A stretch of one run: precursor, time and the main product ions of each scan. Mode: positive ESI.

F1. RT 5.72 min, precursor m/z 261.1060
{98.974, 47};
{99.983, 10};
{102.035, 12};
{106.145, 8};
{112.988, 6};
{116.049, 7};
{119.061, 14};
{130.040, 6};
{142.097, 10};
{142.973, 6};
{143.059, 100};
{144.063, 40};
{145.074, 10};
{146.020, 6};
{157.079, 6};
{158.996, 6};
{163.035, 7};
{164.153, 6};
{173.011, 6};
{176.026, 12};
{190.008, 9};
{193.015, 9};
{197.121, 6};
{199.036, 7};
{203.054, 6};
{217.047, 7};
{220.090, 9};
{221.092, 7};
{235.060, 6};
{235.091, 7};
{241.111, 7};
{246.086, 7};
{247.098, 6};
{248.091, 6};
{252.106, 7};
{255.140, 7}

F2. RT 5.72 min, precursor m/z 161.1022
{45.914, 7};
{87.123, 3};
{88.976, 7};
{92.056, 4};
{98.979, 6};
{102.002, 6};
{105.862, 4};
{114.094, 6};
{118.056, 6};
{118.108, 7};
{119.062, 11};
{120.037, 5};
{123.093, 5};
{129.064, 6};
{129.086, 4};
{131.058, 17};
{132.066, 21};
{133.073, 6};
{145.077, 100};
{145.164, 5};
{146.084, 62};
{147.088, 7};
{153.023, 6}

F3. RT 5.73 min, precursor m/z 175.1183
{53.031, 5};
{62.958, 8};
{92.048, 7};
{98.971, 12};
{100.889, 5};
{105.058, 6};
{108.065, 6};
{116.059, 4};
{116.995, 6};
{120.063, 5};
{130.078, 5};
{131.002, 7};
{131.058, 38};
{131.995, 5};
{132.068, 100};
{136.104, 5};
{137.027, 6};
{142.078, 5};
{144.059, 5};
{145.072, 9};
{145.097, 4};
{146.090, 5};
{149.020, 5};
{152.185, 5};
{155.087, 5};
{157.024, 5};
{157.075, 10};
{158.085, 15};
{158.836, 7};
{159.086, 11};
{166.090, 5};
{173.108, 18}

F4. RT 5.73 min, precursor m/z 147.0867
{58.020, 8};
{62.074, 9};
{91.051, 25};
{103.893, 13};
{104.046, 9};
{119.058, 18};
{120.060, 19};
{122.019, 7};
{131.062, 46};
{132.068, 100};
{133.072, 12};
{145.078, 12}

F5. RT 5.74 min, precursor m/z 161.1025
{63.037, 4};
{99.028, 3};
{118.051, 6};
{119.056, 5};
{119.087, 6};
{128.069, 7};
{129.019, 4};
{131.060, 10};
{132.067, 23};
{133.078, 6};
{133.096, 5};
{140.028, 3};
{141.067, 7};
{143.980, 7};
{144.059, 7};
{145.076, 100};
{146.083, 65};
{146.993, 4};
{147.010, 3};
{147.084, 14}

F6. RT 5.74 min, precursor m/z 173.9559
{46.941, 7};
{52.034, 9};
{87.025, 9};
{91.988, 9};
{94.962, 10};
{95.092, 10};
{98.971, 22};
{108.026, 9};
{113.961, 7};
{115.055, 8};
{117.073, 7};
{118.060, 9};
{119.060, 19};
{121.085, 8};
{128.065, 8};
{131.058, 31};
{131.956, 9};
{132.068, 100};
{133.075, 24};
{137.032, 8};
{141.075, 7};
{142.061, 9};
{143.056, 8};
{145.078, 33};
{150.966, 10};
{153.861, 10};
{157.079, 10};
{158.082, 39};
{159.087, 15};
{160.079, 9};
{163.985, 7};
{170.055, 8}

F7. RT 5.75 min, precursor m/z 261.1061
{63.970, 15};
{98.974, 75};
{104.997, 15};
{105.065, 14};
{116.984, 14};
{119.053, 22};
{120.048, 15};
{124.990, 23};
{130.038, 45};
{136.079, 16};
{140.004, 15};
{143.059, 100};
{144.061, 14};
{147.077, 16};
{151.066, 17};
{154.928, 20};
{157.072, 14};
{160.895, 14};
{165.974, 14};
{168.064, 15};
{172.120, 17};
{173.009, 14};
{175.039, 14};
{176.053, 17};
{177.005, 31};
{177.036, 15};
{192.928, 15};
{193.019, 25};
{199.126, 18};
{201.131, 15};
{202.199, 14};
{203.028, 15};
{212.034, 15};
{220.103, 23};
{225.185, 16};
{229.135, 14}

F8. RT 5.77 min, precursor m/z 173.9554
{71.963, 6};
{93.986, 5};
{100.943, 5};
{108.993, 5};
{115.052, 5};
{119.058, 7};
{120.065, 5};
{120.091, 6};
{121.043, 5};
{126.962, 5};
{128.063, 5};
{130.014, 5};
{130.950, 4};
{131.059, 27};
{132.068, 100};
{133.074, 20};
{143.058, 8};
{144.078, 4};
{144.991, 5};
{145.076, 9};
{146.086, 4};
{149.022, 10};
{151.040, 4};
{155.059, 5};
{156.071, 5};
{157.080, 20};
{158.082, 18};
{159.004, 4};
{159.092, 4};
{160.094, 4};
{172.100, 5}

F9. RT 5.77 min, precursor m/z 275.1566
{64.080, 7};
{104.047, 6};
{104.065, 5};
{105.050, 6};
{121.061, 6};
{131.061, 100};
{131.974, 5};
{132.064, 10};
{132.957, 8};
{132.995, 6};
{136.021, 6};
{149.070, 21};
{158.014, 5};
{163.029, 7};
{166.995, 5};
{168.149, 6};
{173.051, 7};
{173.961, 11};
{175.110, 6};
{175.972, 6};
{183.094, 6};
{185.033, 6};
{186.093, 6};
{187.076, 6};
{188.084, 6};
{191.969, 9};
{192.009, 6};
{199.142, 6};
{202.049, 6};
{207.994, 5};
{219.129, 8};
{225.049, 6};
{236.074, 7};
{246.087, 5};
{248.119, 6};
{273.170, 6}

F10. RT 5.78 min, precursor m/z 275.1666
{71.954, 2};
{82.017, 1};
{91.055, 1};
{95.049, 2};
{104.049, 5};
{106.053, 2};
{108.092, 2};
{109.103, 2};
{119.059, 2};
{120.969, 1};
{130.964, 2};
{131.037, 1};
{131.060, 100};
{131.949, 2};
{131.967, 2};
{132.063, 14};
{132.957, 3};
{141.089, 2};
{142.120, 1};
{149.071, 14};
{150.075, 5};
{151.079, 2};
{157.082, 2};
{158.025, 1};
{163.037, 1};
{166.039, 1};
{171.091, 1};
{172.978, 3};
{176.106, 1};
{185.079, 1};
{186.128, 2};
{199.055, 2};
{209.108, 2};
{235.058, 2};
{243.151, 2};
{255.118, 1}

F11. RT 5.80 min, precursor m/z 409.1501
{51.005, 38};
{105.070, 44};
{114.863, 41};
{136.992, 35};
{141.111, 47};
{147.053, 35};
{151.066, 44};
{152.804, 48};
{163.072, 35};
{178.001, 36};
{180.969, 42};
{181.068, 41};
{183.029, 38};
{209.066, 41};
{210.107, 35};
{227.117, 45};
{242.131, 35};
{246.040, 37};
{263.101, 41};
{264.134, 36};
{265.111, 43};
{275.980, 38};
{276.072, 43};
{278.144, 35};
{289.102, 85};
{295.965, 37};
{303.051, 37};
{347.220, 35};
{348.121, 52};
{351.110, 100};
{352.027, 37};
{352.103, 35};
{353.039, 35};
{371.148, 42};
{389.226, 39};
{399.169, 35}

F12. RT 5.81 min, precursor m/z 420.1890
{50.074, 3};
{75.902, 3};
{91.052, 4};
{105.071, 4};
{111.044, 5};
{112.050, 3};
{119.049, 100};
{120.051, 17};
{121.059, 8};
{129.054, 7};
{137.062, 6};
{138.060, 4};
{139.109, 4};
{140.112, 4};
{147.065, 3};
{163.026, 3};
{175.011, 5};
{185.015, 6};
{210.148, 3};
{212.052, 4};
{216.043, 3};
{221.034, 7};
{261.051, 4};
{263.063, 3};
{265.109, 12};
{266.110, 6};
{277.047, 3};
{283.119, 4};
{302.090, 3};
{321.070, 7};
{322.070, 3};
{339.066, 3};
{358.085, 4};
{374.120, 3};
{376.139, 3};
{399.243, 4}

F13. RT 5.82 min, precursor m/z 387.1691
{91.052, 4};
{93.028, 2};
{103.053, 6};
{104.061, 2};
{104.966, 2};
{105.069, 100};
{106.072, 10};
{107.075, 2};
{107.091, 2};
{107.896, 2};
{110.974, 2};
{111.042, 3};
{119.049, 6};
{120.049, 2};
{121.065, 20};
{131.059, 10};
{131.080, 3};
{132.067, 2};
{137.055, 2};
{147.068, 2};
{147.114, 2};
{157.104, 2};
{170.076, 2};
{181.955, 2};
{205.093, 2};
{214.960, 2};
{229.105, 2};
{231.029, 3};
{235.082, 2};
{242.172, 2};
{268.988, 2};
{285.083, 2};
{304.039, 2};
{309.955, 2};
{345.158, 2};
{385.120, 2}

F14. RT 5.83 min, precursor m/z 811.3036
{105.069, 4};
{121.064, 2};
{129.053, 3};
{166.045, 2};
{172.105, 2};
{176.024, 3};
{225.024, 2};
{226.066, 2};
{234.074, 2};
{235.051, 2};
{237.053, 2};
{244.048, 2};
{268.129, 2};
{269.954, 2};
{286.100, 2};
{307.084, 2};
{354.135, 2};
{387.175, 4};
{409.162, 100};
{410.166, 29};
{411.164, 7};
{414.143, 2};
{422.144, 3};
{422.652, 4};
{423.132, 2};
{425.143, 63};
{425.245, 2};
{425.290, 2};
{426.143, 19};
{427.140, 9};
{427.235, 2};
{428.133, 2};
{428.172, 2};
{441.095, 2};
{443.088, 2};
{487.164, 2}

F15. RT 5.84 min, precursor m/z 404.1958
{91.055, 3};
{93.069, 9};
{98.975, 4};
{103.054, 6};
{105.069, 100};
{106.073, 10};
{111.043, 7};
{119.048, 12};
{121.064, 80};
{122.012, 3};
{122.066, 8};
{124.991, 6};
{129.055, 11};
{131.017, 3};
{131.081, 3};
{138.024, 3};
{142.999, 5};
{144.025, 10};
{147.066, 11};
{153.031, 4};
{155.000, 4};
{166.039, 12};
{175.043, 8};
{185.011, 11};
{203.022, 5};
{213.068, 4};
{226.066, 14};
{245.042, 4};
{257.035, 6};
{267.122, 6};
{273.028, 4};
{286.098, 3};
{323.079, 4};
{377.091, 4};
{387.180, 3};
{393.084, 3}

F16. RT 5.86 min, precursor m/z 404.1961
{91.053, 11};
{92.058, 3};
{93.069, 7};
{94.077, 3};
{98.976, 3};
{99.045, 3};
{101.009, 3};
{103.052, 4};
{105.069, 100};
{106.072, 6};
{111.044, 6};
{119.050, 9};
{120.050, 3};
{121.064, 64};
{122.011, 3};
{122.068, 6};
{129.056, 10};
{144.026, 8};
{147.034, 4};
{147.067, 7};
{153.033, 5};
{166.038, 9};
{175.045, 4};
{185.011, 3};
{185.098, 3};
{203.019, 3};
{213.007, 3};
{213.069, 3};
{222.076, 3};
{226.065, 8};
{227.069, 3};
{257.038, 3};
{267.123, 5};
{286.098, 9};
{305.074, 5};
{387.186, 3}

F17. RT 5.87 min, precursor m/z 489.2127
{100.110, 21};
{101.117, 12};
{105.068, 100};
{106.074, 36};
{111.041, 12};
{112.881, 11};
{119.048, 22};
{121.063, 21};
{122.067, 11};
{133.011, 12};
{147.003, 13};
{149.973, 14};
{164.924, 12};
{213.101, 14};
{214.215, 13};
{225.095, 11};
{229.090, 11};
{243.054, 12};
{244.150, 12};
{247.158, 11};
{248.104, 11};
{249.113, 20};
{250.113, 12};
{280.058, 14};
{286.100, 19};
{297.157, 11};
{301.174, 11};
{311.080, 14};
{315.183, 12};
{329.120, 11};
{361.160, 11};
{378.997, 14};
{409.162, 44};
{410.149, 11};
{412.181, 13};
{471.128, 12}

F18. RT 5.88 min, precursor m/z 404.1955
{61.074, 3};
{91.053, 4};
{93.070, 7};
{94.072, 5};
{103.054, 5};
{105.069, 100};
{106.071, 6};
{111.043, 7};
{111.081, 3};
{119.053, 11};
{120.058, 5};
{121.025, 3};
{121.065, 75};
{122.068, 10};
{125.016, 3};
{129.054, 6};
{131.007, 3};
{135.134, 3};
{144.031, 3};
{147.064, 4};
{162.096, 4};
{203.079, 3};
{215.036, 3};
{226.067, 4};
{226.214, 6};
{235.180, 3};
{247.050, 3};
{247.128, 4};
{249.110, 5};
{253.073, 3};
{267.124, 4};
{299.166, 3};
{309.997, 3};
{314.950, 4};
{319.082, 3};
{331.237, 3}

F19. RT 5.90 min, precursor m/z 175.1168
{91.055, 9};
{92.878, 9};
{98.971, 22};
{111.934, 10};
{118.049, 9};
{119.061, 22};
{120.070, 10};
{127.056, 7};
{131.059, 41};
{132.067, 100};
{133.070, 24};
{134.024, 8};
{134.077, 10};
{135.961, 9};
{139.011, 11};
{142.073, 9};
{144.073, 11};
{145.078, 46};
{146.095, 9};
{147.082, 11};
{150.959, 11};
{156.069, 8};
{157.077, 10};
{158.086, 43};
{159.089, 11};
{160.102, 8};
{163.029, 10};
{167.011, 8};
{171.087, 9};
{173.108, 53}

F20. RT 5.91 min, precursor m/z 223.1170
{98.068, 68};
{102.032, 47};
{104.047, 48};
{105.072, 57};
{119.051, 54};
{119.065, 83};
{121.063, 100};
{123.089, 52};
{129.053, 48};
{131.058, 69};
{133.089, 46};
{143.057, 53};
{145.063, 46};
{146.071, 57};
{149.022, 82};
{151.005, 50};
{152.068, 54};
{158.967, 47};
{161.095, 44};
{162.109, 53};
{165.031, 44};
{175.010, 56};
{176.981, 63};
{177.020, 49};
{179.034, 49};
{179.098, 46};
{183.091, 44};
{188.084, 57};
{193.072, 43};
{196.006, 60};
{198.067, 76};
{199.126, 46};
{205.056, 43};
{206.100, 56};
{207.091, 52};
{221.109, 62}

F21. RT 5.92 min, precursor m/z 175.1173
{63.949, 11};
{98.973, 12};
{109.064, 12};
{115.956, 12};
{119.059, 18};
{120.078, 12};
{121.986, 10};
{122.970, 13};
{131.060, 60};
{132.068, 100};
{133.070, 29};
{134.958, 15};
{143.063, 11};
{145.030, 14};
{145.075, 45};
{145.963, 11};
{147.089, 11};
{150.961, 11};
{157.073, 27};
{158.084, 61};
{159.050, 10};
{159.088, 11};
{160.094, 14};
{161.009, 11};
{167.042, 11};
{171.123, 10};
{173.108, 27}

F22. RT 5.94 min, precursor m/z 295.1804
{62.021, 8};
{105.072, 7};
{113.965, 6};
{119.048, 9};
{121.100, 12};
{123.082, 12};
{131.935, 6};
{137.064, 7};
{144.069, 8};
{149.022, 100};
{149.122, 9};
{150.023, 10};
{155.062, 7};
{156.066, 6};
{159.120, 8};
{163.037, 6};
{163.117, 6};
{167.029, 6};
{175.911, 7};
{176.016, 6};
{176.066, 8};
{176.117, 6};
{177.132, 6};
{179.077, 6};
{193.014, 6};
{197.102, 7};
{221.119, 14};
{257.183, 8};
{263.082, 8};
{268.981, 7};
{271.017, 6};
{271.089, 11};
{274.979, 7};
{282.138, 9};
{284.079, 6};
{293.165, 6}

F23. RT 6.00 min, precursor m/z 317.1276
{97.108, 60};
{99.083, 58};
{111.115, 60};
{121.096, 52};
{123.080, 61};
{132.065, 67};
{133.103, 100};
{137.092, 55};
{137.132, 52};
{150.022, 53};
{159.099, 55};
{159.120, 74};
{164.123, 52};
{175.018, 54};
{177.089, 68};
{179.064, 56};
{183.056, 64};
{185.107, 53};
{193.003, 52};
{195.008, 67};
{200.129, 54};
{211.106, 65};
{213.104, 65};
{216.992, 67};
{225.137, 61};
{231.062, 55};
{241.059, 64};
{245.080, 52};
{245.142, 54};
{261.071, 89};
{270.075, 54};
{273.117, 58};
{288.885, 64};
{290.141, 58};
{308.161, 53};
{312.105, 58}

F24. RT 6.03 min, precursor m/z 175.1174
{48.950, 9};
{91.055, 6};
{95.090, 7};
{97.989, 11};
{107.085, 9};
{111.079, 12};
{116.982, 6};
{117.961, 7};
{119.058, 13};
{120.087, 7};
{121.035, 8};
{121.061, 7};
{123.018, 8};
{123.111, 7};
{125.098, 23};
{127.101, 9};
{131.060, 43};
{132.029, 7};
{132.068, 100};
{133.032, 7};
{133.948, 8};
{137.090, 7};
{143.059, 18};
{144.033, 7};
{145.074, 26};
{146.077, 6};
{147.084, 8};
{155.002, 7};
{156.075, 8};
{157.076, 23};
{158.084, 24};
{159.095, 7};
{160.102, 10};
{172.097, 6};
{173.109, 24}

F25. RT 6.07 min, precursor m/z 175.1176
{49.914, 8};
{86.083, 8};
{87.932, 7};
{97.002, 6};
{97.985, 9};
{98.970, 14};
{104.046, 6};
{105.070, 8};
{118.069, 7};
{119.059, 12};
{123.117, 12};
{131.061, 16};
{132.068, 100};
{132.967, 7};
{133.072, 11};
{134.963, 8};
{135.095, 8};
{140.982, 7};
{142.002, 7};
{142.051, 7};
{145.079, 17};
{146.085, 14};
{147.082, 7};
{155.062, 7};
{156.064, 7};
{157.080, 14};
{158.085, 25};
{159.090, 7};
{160.105, 7};
{165.020, 10};
{165.975, 7};
{171.086, 7};
{172.794, 6};
{173.110, 18}

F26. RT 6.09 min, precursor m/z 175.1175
{49.024, 9};
{84.080, 9};
{91.048, 8};
{91.879, 9};
{92.056, 9};
{97.984, 15};
{106.978, 8};
{111.873, 8};
{119.077, 10};
{125.096, 9};
{131.060, 50};
{131.960, 11};
{132.067, 100};
{133.029, 8};
{133.075, 29};
{134.079, 9};
{140.952, 10};
{140.984, 12};
{141.022, 11};
{145.032, 10};
{145.074, 27};
{147.017, 8};
{149.129, 10};
{157.074, 29};
{157.141, 8};
{158.085, 27};
{159.086, 10};
{159.983, 10};
{160.056, 10};
{161.034, 8};
{170.888, 8};
{171.094, 8};
{172.123, 10};
{173.106, 23}

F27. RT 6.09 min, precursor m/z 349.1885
{119.047, 49};
{134.100, 54};
{137.104, 47};
{156.964, 48};
{164.084, 60};
{173.126, 52};
{177.002, 47};
{178.978, 57};
{199.114, 62};
{200.993, 47};
{204.061, 53};
{209.051, 47};
{217.105, 48};
{228.097, 53};
{228.990, 47};
{231.979, 51};
{233.089, 51};
{235.090, 52};
{243.118, 56};
{243.169, 47};
{251.882, 53};
{255.909, 47};
{258.080, 80};
{259.094, 69};
{261.021, 62};
{262.008, 62};
{269.226, 47};
{277.140, 100};
{287.100, 47};
{287.133, 54};
{290.971, 47};
{324.152, 58};
{329.173, 51};
{330.170, 49};
{334.069, 53};
{347.234, 52}

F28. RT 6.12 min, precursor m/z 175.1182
{91.052, 7};
{93.064, 8};
{95.082, 8};
{98.975, 10};
{105.068, 9};
{106.075, 10};
{107.087, 10};
{112.079, 10};
{112.995, 9};
{115.063, 9};
{119.011, 8};
{119.082, 8};
{124.137, 8};
{130.843, 8};
{131.059, 47};
{132.067, 100};
{133.075, 17};
{135.113, 8};
{139.884, 8};
{142.958, 9};
{145.078, 15};
{146.082, 8};
{147.051, 8};
{156.071, 10};
{157.074, 21};
{158.084, 25};
{159.093, 16};
{163.047, 9};
{165.036, 9};
{170.112, 9};
{171.070, 10};
{173.107, 48}

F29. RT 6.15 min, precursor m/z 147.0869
{48.968, 8};
{85.878, 8};
{92.052, 7};
{104.996, 9};
{106.001, 10};
{106.061, 10};
{113.035, 12};
{119.058, 21};
{123.966, 8};
{128.047, 10};
{131.061, 51};
{132.068, 100};
{133.071, 16};
{133.105, 6};
{147.089, 44}

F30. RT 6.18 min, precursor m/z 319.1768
{61.885, 45};
{93.074, 45};
{98.970, 50};
{101.094, 42};
{103.013, 47};
{108.032, 51};
{117.070, 42};
{119.045, 45};
{121.032, 49};
{130.975, 45};
{134.089, 62};
{141.964, 40};
{145.080, 45};
{146.064, 55};
{146.097, 42};
{151.098, 42};
{151.147, 45};
{169.863, 41};
{173.111, 39};
{178.946, 40};
{181.019, 40};
{183.096, 47};
{185.104, 52};
{186.106, 49};
{193.010, 40};
{198.978, 55};
{201.100, 44};
{226.217, 64};
{243.200, 53};
{261.147, 100};
{262.152, 80};
{271.102, 59};
{285.122, 40};
{298.949, 55};
{300.105, 45};
{317.167, 59}

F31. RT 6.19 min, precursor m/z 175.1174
{50.022, 5};
{64.888, 5};
{92.048, 9};
{98.973, 11};
{105.064, 6};
{116.025, 8};
{119.021, 7};
{119.059, 16};
{121.024, 7};
{131.060, 29};
{132.068, 100};
{133.069, 12};
{133.130, 5};
{134.082, 7};
{141.895, 7};
{143.034, 6};
{145.077, 10};
{146.076, 6};
{147.019, 6};
{149.006, 8};
{150.969, 6};
{157.073, 11};
{157.850, 5};
{158.094, 22};
{159.044, 5};
{159.089, 5};
{173.109, 16}

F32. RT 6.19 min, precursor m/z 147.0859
{61.055, 8};
{93.018, 9};
{104.047, 12};
{115.052, 9};
{119.057, 15};
{124.017, 10};
{131.063, 22};
{131.087, 11};
{132.069, 100};
{133.068, 9};
{133.084, 7}

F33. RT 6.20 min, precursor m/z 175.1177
{77.089, 8};
{92.045, 15};
{98.974, 15};
{100.971, 8};
{106.978, 6};
{111.021, 9};
{112.963, 9};
{113.961, 6};
{115.052, 6};
{115.963, 10};
{116.987, 9};
{118.049, 7};
{119.060, 9};
{120.072, 7};
{128.063, 7};
{131.060, 23};
{132.067, 100};
{133.075, 24};
{134.078, 9};
{134.110, 10};
{137.995, 8};
{143.856, 8};
{145.075, 49};
{150.134, 7};
{151.940, 7};
{153.038, 7};
{156.069, 14};
{157.075, 8};
{158.084, 19};
{159.081, 8};
{160.082, 6};
{160.099, 6};
{161.006, 7};
{165.026, 9};
{171.091, 6};
{173.105, 25}

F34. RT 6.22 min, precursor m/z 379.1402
{119.049, 100};
{141.020, 45};
{146.105, 47};
{153.087, 44};
{163.039, 49};
{174.897, 41};
{175.089, 42};
{179.978, 40};
{191.104, 49};
{207.032, 50};
{210.915, 50};
{235.091, 40};
{235.802, 50};
{238.061, 58};
{239.139, 67};
{251.059, 48};
{253.020, 41};
{259.106, 40};
{267.180, 41};
{273.162, 46};
{286.077, 45};
{294.923, 43};
{297.195, 50};
{305.048, 44};
{305.153, 42};
{305.209, 44};
{319.169, 53};
{321.987, 48};
{328.921, 45};
{330.196, 53};
{334.153, 42};
{335.241, 45};
{337.119, 41};
{355.937, 43};
{356.136, 40};
{377.255, 40}

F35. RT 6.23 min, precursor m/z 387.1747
{70.023, 5};
{74.989, 6};
{88.922, 5};
{105.067, 6};
{117.077, 5};
{118.907, 5};
{119.049, 43};
{119.089, 5};
{120.053, 10};
{121.069, 6};
{127.052, 4};
{141.053, 5};
{164.018, 4};
{173.962, 5};
{175.016, 100};
{176.018, 15};
{201.050, 4};
{222.747, 5};
{227.047, 17};
{228.064, 5};
{230.120, 5};
{231.076, 22};
{234.090, 10};
{253.029, 5};
{275.069, 25};
{276.074, 7};
{284.116, 4};
{294.087, 4};
{301.920, 5};
{302.107, 5};
{309.098, 4};
{331.131, 91};
{332.135, 20};
{345.894, 5};
{354.262, 6};
{359.160, 5}

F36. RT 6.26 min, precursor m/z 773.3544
{101.057, 3};
{137.102, 3};
{149.137, 3};
{175.015, 15};
{176.019, 3};
{183.040, 3};
{199.106, 3};
{225.146, 3};
{231.077, 9};
{232.082, 5};
{234.092, 3};
{275.071, 5};
{316.236, 4};
{327.099, 3};
{331.131, 94};
{332.135, 29};
{333.132, 5};
{346.124, 3};
{346.653, 3};
{346.790, 3};
{372.993, 3};
{385.041, 3};
{385.292, 3};
{387.194, 100};
{388.195, 23};
{389.094, 3};
{389.192, 4};
{391.232, 4};
{410.117, 3};
{432.135, 3};
{441.094, 3};
{474.142, 3};
{517.571, 3};
{560.053, 3};
{574.270, 3};
{599.269, 3}

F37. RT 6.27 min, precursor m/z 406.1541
{101.058, 6};
{103.873, 4};
{128.067, 3};
{129.071, 4};
{131.060, 4};
{137.062, 4};
{147.115, 7};
{153.072, 4};
{162.017, 4};
{170.821, 3};
{171.123, 3};
{174.918, 3};
{175.017, 97};
{175.068, 3};
{176.017, 11};
{177.018, 5};
{187.109, 3};
{199.078, 4};
{223.139, 4};
{227.045, 5};
{227.087, 4};
{231.079, 24};
{236.120, 5};
{239.065, 3};
{249.106, 4};
{275.064, 39};
{276.077, 5};
{298.984, 4};
{307.994, 3};
{325.084, 3};
{331.131, 100};
{332.134, 16};
{333.141, 5};
{359.197, 4};
{387.196, 18};
{388.196, 4}

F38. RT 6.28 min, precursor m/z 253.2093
{105.068, 8};
{107.084, 5};
{109.066, 6};
{109.102, 6};
{113.059, 22};
{118.920, 8};
{119.085, 10};
{121.099, 8};
{123.083, 6};
{123.124, 7};
{127.076, 35};
{132.957, 12};
{135.117, 20};
{136.929, 6};
{137.091, 5};
{138.109, 5};
{139.068, 6};
{141.090, 100};
{142.094, 10};
{143.113, 5};
{147.117, 7};
{149.131, 7};
{153.091, 11};
{153.130, 7};
{154.098, 7};
{155.105, 7};
{156.950, 5};
{167.108, 10};
{167.142, 5};
{169.123, 13};
{173.959, 7};
{197.154, 13};
{209.195, 6};
{230.967, 10};
{235.091, 5};
{236.982, 7}

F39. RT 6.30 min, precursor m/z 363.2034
{91.053, 71};
{98.971, 79};
{120.065, 83};
{123.038, 76};
{128.063, 97};
{139.010, 71};
{139.111, 83};
{143.001, 100};
{147.116, 76};
{150.085, 83};
{163.024, 74};
{176.970, 69};
{193.077, 76};
{194.051, 95};
{205.059, 83};
{215.106, 79};
{228.954, 81};
{230.130, 71};
{233.116, 81};
{243.157, 71};
{256.769, 71};
{258.125, 71};
{259.129, 78};
{267.145, 81};
{271.050, 72};
{272.105, 72};
{279.154, 69};
{289.125, 71};
{291.141, 76};
{296.102, 76};
{303.200, 78};
{304.906, 84};
{316.113, 74};
{324.665, 86};
{347.216, 72};
{359.389, 86}

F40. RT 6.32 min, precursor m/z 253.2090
{78.938, 4};
{97.061, 6};
{98.976, 4};
{105.064, 5};
{107.086, 7};
{109.100, 7};
{113.059, 17};
{114.946, 9};
{118.915, 4};
{120.096, 4};
{121.098, 7};
{125.094, 8};
{127.073, 32};
{128.080, 5};
{129.092, 7};
{132.956, 9};
{135.119, 22};
{140.174, 4};
{141.092, 100};
{142.094, 14};
{142.952, 7};
{149.130, 5};
{149.965, 5};
{150.969, 4};
{153.088, 13};
{155.107, 6};
{158.939, 4};
{167.144, 8};
{169.122, 14};
{173.961, 4};
{191.172, 5};
{192.947, 4};
{195.143, 4};
{197.157, 11};
{209.190, 5};
{223.092, 6}

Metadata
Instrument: impact
Material: sea spray aerosol
Extract: aerosol headspace collection
Method: injection 10 uL
Data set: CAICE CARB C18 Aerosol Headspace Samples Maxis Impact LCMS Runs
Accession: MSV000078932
